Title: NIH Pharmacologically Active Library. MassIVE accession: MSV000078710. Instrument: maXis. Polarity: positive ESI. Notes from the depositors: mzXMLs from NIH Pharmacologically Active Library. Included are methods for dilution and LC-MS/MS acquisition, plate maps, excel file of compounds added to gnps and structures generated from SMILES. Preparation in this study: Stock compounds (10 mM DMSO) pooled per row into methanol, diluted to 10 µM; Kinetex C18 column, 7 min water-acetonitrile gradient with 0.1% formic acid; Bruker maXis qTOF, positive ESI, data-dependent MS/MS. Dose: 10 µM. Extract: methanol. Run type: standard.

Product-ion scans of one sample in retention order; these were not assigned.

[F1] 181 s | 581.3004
m/z: 55.923; 156.940; 192.033; 256.144; 258.036; 280.168; 301.152; 302.148; 303.151; 304.151; 318.890; 320.167; 322.858; 337.889; 350.852; 385.282; 400.848; 404.054; 433.953; 439.899; 475.980; 512.776
RA: 9; 7; 8; 9; 8; 6; 8; 100; 33; 7; 8; 10; 8; 7; 8; 9; 9; 6; 6; 7; 12; 8

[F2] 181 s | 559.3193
m/z: 103.053; 130.868; 131.059; 133.074; 145.092; 159.089; 160.099; 165.046; 166.064; 174.093; 181.089; 185.086; 187.081; 191.083; 221.094; 222.091; 227.784; 235.750; 279.965; 280.162; 281.162; 343.971
RA: 11; 11; 11; 12; 10; 12; 14; 11; 20; 22; 16; 13; 10; 11; 100; 18; 11; 11; 15; 58; 17; 10

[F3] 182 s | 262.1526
m/z: 115.058; 116.104; 118.065; 123.118; 125.006; 132.066; 132.082; 133.084; 144.083; 145.063; 145.079; 146.066; 146.089; 147.066; 166.977; 173.076; 174.083; 180.921; 191.083; 200.927; 202.111; 226.057
RA: 45; 28; 31; 30; 23; 31; 25; 29; 67; 27; 100; 26; 30; 27; 27; 28; 24; 24; 30; 28; 48; 32

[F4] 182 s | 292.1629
m/z: 120.087; 132.079; 143.075; 144.080; 145.050; 146.095; 158.097; 159.102; 160.059; 160.107; 162.081; 174.092; 177.079; 186.089; 187.085; 188.107; 191.098; 202.108; 221.094; 233.095; 234.944; 235.106
RA: 22; 29; 20; 18; 35; 35; 36; 38; 16; 17; 24; 46; 24; 16; 26; 100; 18; 36; 29; 20; 19; 43

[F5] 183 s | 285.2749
m/z: 53.929; 91.062; 99.047; 102.092; 107.092; 123.119; 129.870; 132.096; 141.071; 143.095; 144.001; 145.050; 161.030; 165.056; 168.077; 200.913; 202.106; 208.755; 227.132; 245.156; 246.076; 260.121
RA: 23; 31; 25; 34; 25; 59; 28; 35; 29; 28; 23; 100; 22; 25; 29; 28; 69; 28; 25; 29; 30; 32

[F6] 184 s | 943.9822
m/z: 141.061; 165.092; 220.017; 249.048; 267.062; 271.068; 295.093; 385.042; 412.996; 413.996; 448.100; 449.094; 466.108; 467.122; 468.101; 483.137; 484.138; 625.707; 646.013; 684.214; 770.767; 824.978
RA: 14; 13; 15; 16; 13; 13; 16; 30; 15; 14; 99; 23; 100; 23; 15; 37; 37; 15; 15; 16; 24; 13

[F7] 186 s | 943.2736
m/z: 107.972; 156.942; 171.018; 252.278; 269.047; 360.113; 403.040; 426.114; 448.095; 466.019; 466.110; 467.115; 467.154; 472.097; 482.896; 483.139; 484.145; 498.485; 536.549; 628.837; 784.989; 919.615
RA: 22; 19; 19; 20; 19; 21; 19; 19; 100; 21; 86; 36; 25; 20; 23; 50; 30; 28; 19; 24; 19; 19

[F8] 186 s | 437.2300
m/z: 137.062; 140.957; 159.081; 170.919; 201.065; 246.842; 247.286; 250.064; 299.799; 313.197; 327.250; 352.009; 352.068; 360.850; 370.935; 385.176; 393.940; 404.926; 405.776; 412.135; 435.165; 437.236
RA: 17; 15; 24; 16; 16; 12; 22; 17; 21; 16; 12; 13; 17; 21; 20; 22; 14; 11; 22; 17; 11; 100

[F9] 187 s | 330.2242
m/z: 105.041; 110.102; 115.042; 116.108; 123.119; 124.125; 135.089; 141.047; 142.120; 166.059; 177.065; 182.085; 211.070; 217.078; 227.019; 233.056; 246.042; 262.074; 265.092; 266.101; 279.216; 313.116
RA: 18; 23; 33; 100; 31; 16; 17; 16; 33; 20; 16; 17; 15; 20; 20; 15; 20; 19; 16; 18; 20; 19

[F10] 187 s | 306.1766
m/z: 125.030; 132.886; 133.035; 136.051; 144.081; 145.097; 151.041; 155.090; 157.077; 159.095; 160.077; 165.054; 166.065; 167.063; 168.087; 170.969; 172.108; 174.127; 181.087; 181.806; 235.154; 248.016
RA: 16; 16; 17; 23; 19; 17; 18; 16; 17; 16; 31; 32; 100; 25; 19; 17; 17; 17; 47; 17; 17; 15

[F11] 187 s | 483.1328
m/z: 129.037; 131.066; 191.100; 220.056; 228.906; 257.001; 306.056; 320.025; 351.139; 359.049; 385.028; 391.904; 421.089; 422.050; 435.190; 438.130; 448.095; 449.097; 449.130; 466.101; 481.258; 481.327
RA: 30; 43; 17; 22; 33; 35; 34; 23; 23; 61; 28; 29; 34; 24; 13; 24; 34; 40; 26; 29; 100; 22

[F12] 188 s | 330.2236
m/z: 95.083; 115.040; 116.110; 123.115; 128.105; 129.109; 130.090; 135.121; 142.127; 158.086; 166.062; 181.090; 191.920; 202.107; 204.051; 213.076; 214.085; 219.905; 230.925; 247.114; 273.051; 296.864
RA: 28; 26; 100; 74; 33; 17; 32; 31; 28; 21; 28; 30; 24; 32; 31; 19; 30; 18; 23; 20; 18; 23

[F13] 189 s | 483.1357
m/z: 112.960; 142.046; 153.119; 166.060; 168.979; 240.094; 282.783; 283.898; 305.955; 323.237; 333.679; 353.304; 359.053; 369.051; 379.269; 385.035; 387.073; 394.845; 421.093; 446.851; 481.263; 481.336
RA: 16; 17; 8; 13; 29; 21; 19; 17; 8; 23; 29; 3; 25; 19; 24; 17; 18; 12; 28; 19; 100; 6

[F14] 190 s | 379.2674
m/z: 121.068; 123.082; 135.044; 136.052; 137.057; 151.039; 165.055; 166.062; 167.066; 181.086; 182.089
RA: 2; 3; 7; 21; 4; 8; 8; 100; 7; 59; 5

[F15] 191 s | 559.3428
m/z: 108.058; 123.080; 135.043; 135.909; 136.053; 137.053; 151.039; 153.088; 165.056; 166.063; 167.068; 181.086; 182.090; 183.091; 196.168; 293.189
RA: 2; 4; 3; 3; 19; 3; 6; 3; 6; 90; 11; 100; 10; 3; 3; 3

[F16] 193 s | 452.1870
m/z: 94.061; 166.061; 170.925; 181.092; 231.095; 239.082; 244.087; 247.116; 264.940; 271.124; 274.138; 290.102; 301.118; 307.063; 311.143; 326.006; 327.178; 331.216; 344.174; 430.754; 450.278; 452.186
RA: 26; 29; 26; 36; 34; 27; 32; 100; 26; 30; 26; 40; 30; 30; 27; 28; 27; 28; 35; 30; 28; 85

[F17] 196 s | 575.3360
m/z: 74.934; 94.003; 108.052; 121.063; 123.077; 135.042; 151.042; 153.091; 166.062; 167.068; 175.034; 177.171; 181.085; 182.092; 183.088; 208.927; 267.026; 293.185; 294.182; 319.949; 441.214; 497.419
RA: 9; 12; 11; 11; 13; 9; 10; 10; 62; 10; 10; 11; 100; 27; 11; 8; 9; 17; 10; 8; 9; 9

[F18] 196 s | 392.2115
m/z: 79.875; 93.895; 105.946; 113.103; 136.054; 137.060; 139.169; 149.025; 149.091; 151.032; 154.088; 166.062; 166.085; 167.060; 167.080; 170.051; 173.062; 181.086; 202.096; 275.090; 290.190; 303.117
RA: 17; 11; 14; 11; 13; 12; 11; 14; 13; 24; 15; 100; 16; 21; 12; 11; 11; 63; 12; 13; 11; 10

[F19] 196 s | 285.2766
m/z: 81.914; 95.943; 105.032; 108.058; 113.110; 117.906; 119.087; 121.028; 133.971; 135.040; 136.051; 137.053; 146.050; 165.007; 165.052; 166.062; 167.065; 181.085; 183.114; 205.084; 210.070; 212.156
RA: 16; 12; 15; 11; 25; 14; 11; 11; 11; 12; 21; 15; 11; 14; 33; 100; 13; 38; 12; 12; 12; 13

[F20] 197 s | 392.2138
m/z: 101.114; 105.032; 113.105; 117.054; 120.980; 121.028; 135.047; 136.051; 140.936; 141.009; 148.062; 148.968; 150.944; 151.041; 153.005; 165.057; 166.062; 167.067; 181.083; 182.078; 187.093; 205.027
RA: 8; 9; 7; 7; 8; 7; 7; 36; 7; 8; 7; 9; 7; 31; 9; 10; 100; 9; 33; 7; 9; 8

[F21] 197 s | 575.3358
m/z: 111.092; 122.075; 136.051; 139.099; 151.040; 151.075; 153.094; 166.064; 166.106; 167.058; 181.085; 182.086; 183.093; 253.075; 255.065; 293.182; 313.003; 314.854; 361.058; 380.961; 389.339; 423.195
RA: 11; 14; 9; 9; 8; 22; 15; 52; 11; 10; 100; 19; 9; 13; 10; 27; 8; 9; 9; 8; 10; 14

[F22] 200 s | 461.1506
m/z: 126.053; 139.024; 152.074; 154.048; 154.086; 187.087; 201.057; 208.059; 211.077; 213.050; 225.092; 235.069; 239.074; 283.067; 293.082; 313.229; 319.054; 364.124; 365.067; 381.058; 419.327; 427.121
RA: 32; 37; 37; 30; 30; 34; 100; 30; 43; 30; 35; 30; 51; 33; 30; 37; 33; 32; 44; 40; 34; 47

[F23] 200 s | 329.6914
m/z: 82.040; 93.018; 115.037; 117.065; 121.033; 121.057; 123.029; 135.902; 136.051; 137.060; 143.090; 151.040; 152.084; 153.099; 166.063; 167.070; 181.087; 184.140; 194.974; 216.113; 226.953; 235.995
RA: 15; 12; 14; 17; 15; 13; 16; 13; 48; 18; 14; 26; 16; 16; 100; 12; 53; 13; 12; 12; 13; 13

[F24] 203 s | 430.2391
m/z: 99.045; 100.049; 109.923; 112.097; 115.065; 159.064; 160.067; 161.074; 166.060; 186.984; 192.078; 204.082; 215.074; 216.124; 217.128; 256.903; 264.885; 276.930; 290.903; 291.138; 319.135; 344.654
RA: 47; 26; 31; 25; 22; 33; 20; 28; 25; 24; 15; 17; 18; 100; 34; 20; 27; 24; 20; 24; 16; 21

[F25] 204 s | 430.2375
m/z: 99.046; 102.092; 108.098; 115.040; 123.118; 126.025; 135.047; 144.068; 146.927; 159.029; 159.066; 165.112; 166.985; 202.111; 207.102; 216.123; 218.938; 241.103; 242.143; 243.154; 281.085; 310.876
RA: 18; 18; 15; 42; 15; 12; 14; 16; 13; 13; 51; 15; 14; 13; 12; 100; 14; 13; 13; 11; 11; 13

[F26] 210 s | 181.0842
m/z: 57.932; 63.926; 67.970; 91.055; 97.965; 98.986; 99.008; 101.005; 107.050; 121.027; 122.035; 122.097; 135.045; 135.121; 136.047; 140.998; 141.092; 151.037; 152.035; 164.048; 165.056; 166.061
RA: 21; 26; 24; 29; 13; 19; 21; 28; 23; 28; 26; 20; 87; 6; 39; 24; 8; 40; 27; 18; 100; 33

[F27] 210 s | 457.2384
m/z: 88.953; 92.062; 120.862; 121.069; 135.049; 136.052; 137.060; 150.815; 151.037; 153.097; 165.052; 166.062; 167.064; 181.085; 182.087; 201.048; 229.048; 232.094; 293.077; 293.192; 322.258; 444.123
RA: 6; 7; 6; 7; 7; 10; 6; 7; 10; 6; 11; 100; 10; 84; 16; 6; 9; 6; 6; 6; 6; 7

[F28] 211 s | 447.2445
m/z: 80.910; 114.042; 124.970; 130.927; 136.055; 151.037; 155.073; 160.877; 163.035; 165.056; 166.063; 166.890; 167.065; 168.071; 181.085; 271.118; 279.885; 298.083; 341.248; 344.178; 350.033; 361.149
RA: 12; 10; 12; 11; 31; 21; 13; 15; 12; 11; 100; 11; 13; 10; 84; 12; 12; 10; 12; 12; 11; 11

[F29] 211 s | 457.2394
m/z: 91.060; 101.091; 108.059; 136.054; 144.065; 151.036; 154.059; 165.060; 166.063; 167.066; 168.064; 171.084; 173.071; 180.892; 181.086; 244.160; 279.915; 287.056; 308.135; 350.029; 353.721; 378.119
RA: 11; 9; 12; 23; 9; 20; 11; 10; 70; 23; 10; 10; 11; 9; 100; 8; 10; 8; 8; 11; 10; 8

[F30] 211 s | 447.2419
m/z: 52.028; 72.105; 82.057; 96.073; 106.957; 108.057; 122.035; 123.044; 135.040; 136.053; 151.042; 165.057; 166.062; 167.064; 168.857; 180.076; 181.085; 182.091; 225.142; 247.114; 259.997; 269.083
RA: 6; 6; 6; 5; 7; 7; 8; 5; 9; 24; 7; 9; 100; 6; 6; 6; 57; 9; 6; 6; 5; 5

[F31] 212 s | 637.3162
m/z: 136.054; 147.007; 150.185; 151.038; 161.202; 165.053; 166.064; 167.064; 181.086; 182.095; 211.065; 226.015; 243.101; 263.125; 277.016; 323.062; 338.852; 360.261; 416.215; 453.130; 456.823; 474.206
RA: 18; 19; 15; 18; 20; 26; 77; 17; 100; 15; 23; 15; 18; 27; 15; 20; 16; 21; 19; 16; 17; 20

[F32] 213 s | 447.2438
m/z: 55.987; 58.901; 97.853; 100.980; 136.053; 163.151; 165.056; 166.062; 175.150; 181.086; 182.090; 191.075; 203.020; 211.125; 240.081; 242.071; 278.139; 305.005; 341.237; 344.166; 361.150; 362.163
RA: 20; 23; 28; 27; 27; 18; 44; 65; 31; 100; 37; 29; 21; 26; 29; 24; 19; 18; 18; 21; 24; 23

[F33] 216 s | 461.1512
m/z: 154.052; 166.068; 191.064; 201.056; 208.061; 226.065; 239.875; 248.157; 251.072; 252.032; 260.902; 279.073; 291.062; 309.072; 320.666; 323.040; 337.072; 341.818; 350.025; 381.061; 384.770; 426.117
RA: 43; 47; 50; 50; 46; 50; 41; 42; 46; 43; 68; 48; 44; 49; 55; 47; 100; 48; 47; 58; 49; 69

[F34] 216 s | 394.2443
m/z: 93.048; 110.096; 114.095; 121.074; 131.045; 145.070; 147.101; 148.111; 178.118; 185.075; 185.100; 191.887; 214.110; 214.814; 214.966; 216.984; 217.132; 217.155; 229.130; 230.133; 309.211; 314.883
RA: 29; 29; 38; 30; 30; 30; 28; 30; 31; 46; 30; 32; 32; 51; 38; 32; 57; 30; 100; 31; 31; 34

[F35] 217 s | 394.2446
m/z: 47.057; 97.991; 126.085; 135.081; 151.089; 156.081; 158.094; 167.121; 174.074; 178.123; 184.134; 185.097; 198.957; 199.086; 213.110; 214.110; 214.141; 217.131; 217.988; 229.137; 291.905; 293.138
RA: 29; 28; 31; 30; 28; 37; 31; 33; 36; 63; 28; 31; 31; 28; 31; 44; 37; 94; 36; 100; 31; 29

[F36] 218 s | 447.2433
m/z: 135.054; 136.052; 149.059; 150.974; 151.077; 166.062; 167.066; 179.067; 181.088; 182.087; 195.102; 204.079; 257.106; 269.073; 270.057; 299.098; 299.129; 301.103; 315.124; 345.815; 361.162; 363.159
RA: 23; 51; 23; 22; 28; 100; 28; 28; 92; 30; 27; 26; 42; 31; 22; 26; 24; 32; 90; 22; 78; 34

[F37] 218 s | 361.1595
m/z: 121.030; 136.058; 149.058; 153.979; 165.054; 166.063; 178.062; 181.088; 191.940; 195.099; 209.094; 217.128; 241.082; 256.101; 257.076; 266.000; 270.092; 271.118; 271.177; 299.091; 299.132; 315.123
RA: 26; 28; 58; 26; 25; 100; 27; 81; 25; 25; 25; 26; 41; 28; 31; 29; 44; 28; 29; 36; 29; 43

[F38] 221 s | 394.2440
m/z: 110.096; 117.071; 123.044; 146.098; 148.113; 149.019; 149.121; 166.061; 170.091; 172.108; 173.118; 174.079; 175.088; 178.123; 187.083; 213.099; 214.110; 215.114; 217.132; 218.135; 229.134; 280.915
RA: 41; 20; 17; 18; 100; 18; 19; 31; 28; 21; 26; 48; 27; 43; 17; 31; 53; 40; 81; 17; 75; 20

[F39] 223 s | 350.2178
m/z: 60.932; 91.054; 95.071; 118.931; 132.041; 132.990; 134.097; 135.068; 158.091; 170.168; 174.079; 177.076; 181.090; 184.118; 187.090; 202.101; 214.114; 217.130; 218.153; 220.017; 229.128; 331.955
RA: 21; 31; 27; 23; 25; 21; 37; 21; 21; 25; 21; 21; 21; 22; 39; 28; 42; 100; 21; 21; 37; 21

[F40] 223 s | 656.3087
m/z: 181.082; 206.000; 218.915; 227.064; 255.278; 290.859; 331.908; 337.092; 366.148; 384.037; 392.827; 420.212; 427.177; 454.843; 467.968; 471.112; 474.174; 475.181; 476.810; 500.323; 569.801; 602.141
RA: 22; 23; 26; 18; 15; 20; 19; 10; 13; 16; 19; 21; 12; 15; 18; 11; 100; 20; 30; 23; 21; 19

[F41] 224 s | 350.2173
m/z: 91.057; 118.064; 121.103; 134.094; 137.086; 156.081; 159.061; 159.097; 163.007; 170.102; 174.078; 183.072; 187.150; 189.970; 214.108; 217.133; 221.087; 228.141; 229.132; 232.082; 236.009; 350.220
RA: 30; 30; 32; 32; 38; 39; 39; 30; 30; 43; 55; 32; 37; 34; 71; 100; 33; 32; 31; 30; 32; 36

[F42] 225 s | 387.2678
m/z: 122.070; 123.122; 129.075; 166.062; 175.899; 178.121; 181.084; 205.133; 214.079; 235.924; 237.013; 240.084; 270.070; 272.992; 283.982; 285.063; 285.248; 313.376; 331.002; 346.889; 380.045; 385.215
RA: 28; 32; 32; 30; 17; 30; 63; 100; 21; 28; 23; 24; 30; 32; 29; 17; 30; 35; 25; 26; 38; 24

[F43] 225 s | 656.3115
m/z: 205.118; 205.997; 223.065; 290.136; 304.123; 306.892; 315.049; 325.176; 366.132; 367.157; 372.839; 381.893; 413.272; 439.010; 452.189; 457.457; 474.114; 474.172; 475.180; 476.197; 619.603; 623.782
RA: 23; 19; 17; 17; 15; 19; 31; 16; 16; 26; 24; 27; 16; 17; 18; 25; 21; 100; 40; 23; 22; 18

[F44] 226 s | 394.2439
m/z: 110.094; 117.070; 135.081; 145.071; 148.113; 157.090; 158.089; 165.102; 174.080; 175.088; 176.094; 178.124; 185.102; 199.090; 202.105; 213.104; 214.108; 215.115; 217.134; 218.136; 229.133; 230.138
RA: 20; 27; 17; 24; 48; 17; 20; 16; 32; 32; 18; 70; 17; 17; 16; 18; 100; 24; 91; 21; 24; 33

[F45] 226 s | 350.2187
m/z: 91.054; 103.047; 104.051; 123.125; 124.104; 134.097; 146.096; 158.095; 166.059; 176.093; 181.084; 186.097; 188.096; 212.098; 214.106; 215.114; 217.134; 227.060; 229.032; 229.137; 231.055; 258.076
RA: 76; 27; 29; 27; 29; 42; 25; 29; 48; 26; 31; 28; 26; 28; 34; 29; 100; 40; 25; 36; 28; 26

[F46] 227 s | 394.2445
m/z: 96.081; 106.066; 109.087; 128.028; 130.070; 135.072; 148.111; 157.088; 166.062; 170.096; 172.106; 175.084; 178.123; 181.087; 187.122; 213.098; 214.110; 215.116; 217.133; 218.137; 229.133; 230.136
RA: 21; 19; 18; 13; 14; 13; 16; 56; 34; 35; 26; 30; 30; 15; 25; 15; 66; 21; 100; 24; 44; 16

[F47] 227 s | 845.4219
m/z: 123.942; 203.071; 205.195; 233.101; 247.120; 314.353; 319.928; 326.825; 344.171; 359.083; 365.013; 370.353; 394.235; 394.259; 441.268; 451.669; 452.196; 453.199; 556.730; 576.801; 747.429; 808.008
RA: 11; 9; 12; 11; 10; 9; 10; 9; 9; 9; 13; 11; 11; 23; 13; 10; 100; 37; 12; 10; 9; 17

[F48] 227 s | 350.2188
m/z: 91.058; 95.071; 134.098; 166.817; 171.000; 175.082; 181.012; 196.218; 197.119; 211.131; 216.085; 217.045; 227.056; 231.052; 243.050; 246.083; 247.793; 258.071; 269.929; 312.116; 314.999; 344.147
RA: 43; 46; 41; 41; 43; 57; 49; 40; 50; 51; 49; 50; 44; 100; 40; 93; 40; 40; 40; 41; 42; 43

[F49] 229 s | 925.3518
m/z: 158.999; 175.984; 321.939; 333.654; 449.155; 449.966; 454.961; 469.406; 474.169; 475.177; 500.999; 508.911; 526.107; 545.967; 637.753; 678.008; 678.955; 724.225; 764.640; 789.985; 922.018; 923.016
RA: 12; 11; 9; 9; 10; 10; 10; 14; 28; 9; 9; 9; 12; 9; 9; 12; 17; 10; 9; 12; 100; 35

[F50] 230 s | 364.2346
m/z: 65.903; 91.051; 105.067; 118.062; 131.077; 133.081; 145.077; 148.114; 172.116; 175.084; 176.084; 190.129; 199.097; 202.109; 217.134; 218.131; 219.135; 229.132; 238.072; 277.085; 305.878; 364.235
RA: 12; 13; 13; 13; 12; 14; 12; 14; 12; 25; 12; 13; 12; 12; 100; 19; 14; 16; 16; 12; 13; 15

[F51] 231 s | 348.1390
m/z: 104.979; 166.061; 167.069; 184.035; 202.040; 205.036; 214.053; 216.031; 217.031; 227.049; 227.076; 229.062; 230.053; 231.052; 243.050; 244.059; 246.075; 246.096; 258.119; 279.186; 330.127; 331.009
RA: 36; 36; 50; 60; 36; 45; 37; 36; 41; 55; 41; 43; 47; 100; 60; 77; 92; 36; 49; 36; 55; 50

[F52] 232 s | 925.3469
m/z: 125.991; 147.038; 226.988; 329.211; 440.366; 453.953; 474.071; 474.176; 475.176; 477.187; 545.957; 565.957; 657.968; 661.012; 677.972; 727.002; 755.991; 776.879; 789.984; 790.987; 922.008; 923.011
RA: 8; 8; 10; 9; 9; 11; 11; 53; 12; 8; 10; 10; 9; 10; 26; 8; 9; 9; 20; 9; 100; 35

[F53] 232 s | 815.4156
m/z: 197.072; 335.901; 344.168; 344.210; 364.242; 366.242; 395.846; 420.733; 441.327; 452.187; 452.254; 453.196; 454.210; 473.152; 474.166; 475.177; 487.859; 505.898; 566.735; 620.778; 697.717; 761.737
RA: 16; 14; 36; 11; 23; 10; 11; 22; 15; 100; 13; 57; 11; 10; 10; 14; 14; 11; 11; 12; 15; 12

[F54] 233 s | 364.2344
m/z: 91.054; 98.096; 104.005; 119.086; 131.084; 137.059; 145.051; 158.104; 159.069; 165.063; 175.093; 187.088; 198.059; 202.105; 217.134; 218.131; 220.088; 224.942; 229.152; 234.968; 246.160; 316.180
RA: 50; 35; 27; 36; 26; 29; 27; 27; 33; 27; 47; 35; 26; 40; 100; 26; 27; 28; 26; 26; 72; 27

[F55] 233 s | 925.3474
m/z: 341.941; 401.948; 433.671; 444.279; 452.180; 452.929; 474.173; 475.180; 476.189; 555.917; 562.624; 565.966; 566.966; 677.992; 741.043; 781.173; 789.979; 790.968; 791.985; 856.620; 922.013; 923.014
RA: 9; 9; 9; 8; 8; 12; 70; 16; 15; 10; 9; 16; 15; 22; 9; 10; 14; 9; 9; 10; 100; 28

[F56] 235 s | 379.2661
m/z: 91.052; 97.934; 119.081; 119.111; 124.079; 132.043; 155.073; 157.085; 161.010; 161.073; 162.126; 163.134; 172.114; 174.077; 175.087; 199.083; 200.099; 213.096; 214.111; 217.135; 229.134; 260.173
RA: 18; 18; 30; 18; 21; 23; 17; 28; 18; 17; 82; 26; 21; 28; 31; 17; 22; 25; 100; 94; 64; 25

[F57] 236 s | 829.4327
m/z: 162.128; 247.118; 344.171; 345.170; 378.254; 379.257; 452.194; 453.195; 454.198
RA: 3; 2; 14; 3; 10; 4; 100; 26; 4

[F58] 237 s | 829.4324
m/z: 217.135; 247.121; 344.171; 345.173; 378.255; 379.257; 452.192; 453.196; 454.194
RA: 4; 4; 14; 4; 12; 3; 100; 19; 4

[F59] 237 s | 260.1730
m/z: 75.894; 96.081; 98.098; 104.963; 107.084; 110.079; 118.068; 122.062; 133.076; 158.061; 159.099; 167.827; 175.084; 185.129; 188.085; 215.114; 217.133; 218.134; 218.944; 219.135; 229.144; 260.176
RA: 14; 16; 15; 16; 14; 17; 19; 16; 14; 14; 16; 14; 39; 15; 14; 14; 100; 22; 19; 15; 14; 24

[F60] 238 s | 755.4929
m/z: 119.086; 162.127; 163.130; 217.134; 218.136; 378.254; 379.257; 380.261
RA: 7; 20; 3; 17; 2; 100; 19; 5

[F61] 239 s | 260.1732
m/z: 49.008; 116.053; 117.060; 124.071; 132.039; 132.073; 139.125; 146.096; 158.092; 173.104; 174.083; 175.086; 178.084; 186.090; 202.106; 215.112; 216.126; 217.133; 218.138; 230.129; 252.161; 260.172
RA: 12; 10; 17; 9; 11; 10; 9; 9; 17; 9; 10; 51; 10; 9; 21; 20; 10; 100; 16; 9; 9; 43

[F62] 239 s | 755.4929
m/z: 119.086; 162.128; 163.132; 217.134; 218.138; 378.254; 379.256; 380.260
RA: 6; 22; 3; 21; 3; 100; 34; 4

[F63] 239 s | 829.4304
m/z: 160.985; 162.128; 181.087; 207.001; 226.950; 249.970; 259.018; 267.150; 312.859; 344.168; 345.180; 362.978; 379.255; 400.262; 410.803; 452.050; 452.188; 452.545; 453.194; 454.187; 500.826; 607.760
RA: 10; 12; 11; 13; 9; 12; 14; 10; 10; 16; 11; 9; 16; 12; 11; 11; 100; 16; 47; 18; 11; 10
